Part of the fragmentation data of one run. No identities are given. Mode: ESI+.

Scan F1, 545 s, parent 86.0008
62.9283 [100%] | 64.9267 [39%] | 77.0383 [12%] | 72.9362 [7%] | 69.0695 [6%] | 67.0530 [6%] | 79.0541 [5%] | 65.0378 [4%]

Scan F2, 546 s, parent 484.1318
62.9282 [100%] | 64.9262 [50%] | 72.9366 [11%] | 77.0372 [10%] | 84.9588 [8%] | 79.0536 [7%] | 91.0536 [7%] | 268.9236 [6%] | 90.9745 [5%] | 71.9283 [5%] | 67.0540 [5%] | 65.0381 [5%] | 89.0584 [5%] | 252.9490 [4%] | 81.0691 [4%]

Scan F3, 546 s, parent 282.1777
62.9282 [100%] | 64.9264 [46%] | 67.0541 [10%] | 77.0377 [9%] | 84.9591 [8%] | 79.0534 [7%] | 72.9357 [7%] | 268.9224 [6%] | 89.0592 [5%] | 90.9757 [5%] | 71.9297 [5%] | 69.0689 [5%] | 65.0369 [5%] | 91.0534 [4%] | 73.0273 [4%] | 70.0653 [4%]

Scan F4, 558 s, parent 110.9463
62.9283 [100%] | 64.9263 [46%] | 77.0380 [19%] | 72.9360 [8%] | 90.9760 [6%] | 65.0380 [6%] | 71.9277 [5%] | 84.9585 [5%] | 79.0527 [5%] | 91.0536 [5%] | 107.0481 [4%]

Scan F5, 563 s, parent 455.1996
62.9284 [100%] | 64.9262 [44%] | 77.0380 [11%] | 91.0532 [10%] | 90.9757 [8%] | 72.9362 [7%] | 67.0535 [6%] | 65.0384 [6%]

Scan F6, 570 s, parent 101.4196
62.9283 [100%] | 64.9266 [43%] | 77.0384 [17%] | 90.9757 [9%] | 65.0379 [8%] | 72.9356 [8%] | 79.0534 [6%] | 67.0529 [5%]

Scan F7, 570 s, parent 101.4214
62.9283 [100%] | 64.9264 [48%] | 77.0379 [19%] | 90.9755 [9%] | 91.0530 [8%] | 67.0542 [8%] | 72.9364 [8%] | 65.0383 [7%] | 84.9588 [6%] | 71.9293 [5%]

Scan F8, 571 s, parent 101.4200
62.9283 [100%] | 64.9265 [36%] | 77.0377 [14%] | 90.9752 [10%] | 72.9361 [6%] | 79.0535 [6%] | 67.0539 [5%] | 91.0533 [5%] | 65.0374 [4%]

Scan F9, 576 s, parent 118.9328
62.9281 [100%] | 64.9264 [37%] | 77.0379 [13%] | 90.9758 [11%] | 65.0370 [7%] | 71.9283 [7%] | 91.0526 [6%] | 72.9369 [5%] | 89.0589 [5%]

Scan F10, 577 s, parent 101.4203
62.9284 [100%] | 64.9263 [37%] | 77.0381 [14%] | 65.0382 [7%] | 90.9758 [7%] | 91.0536 [6%] | 81.0686 [6%] | 79.0520 [5%] | 73.0280 [4%]

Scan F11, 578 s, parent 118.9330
62.9283 [100%] | 64.9264 [44%] | 77.0378 [16%] | 72.9369 [8%] | 90.9750 [7%] | 91.0520 [6%] | 96.9206 [6%] | 65.0380 [5%] | 79.0532 [5%] | 70.0650 [4%] | 84.9584 [4%]

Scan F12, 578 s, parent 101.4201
62.9283 [100%] | 64.9265 [41%] | 77.0370 [15%] | 90.9748 [8%] | 91.0532 [6%] | 79.0538 [6%] | 72.9363 [6%]

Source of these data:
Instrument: 6540 Q-TOF LC/MS
Preparation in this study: Purified toxin standards analysed by reverse-phase LC-MS/MS on an Agilent 6540 Q-TOF.
Run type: standard
Material: maitotoxin-3
Dataset: MetaboLights MTBLS599 - GNPS Marine toxins spectral database for dereplication purpose
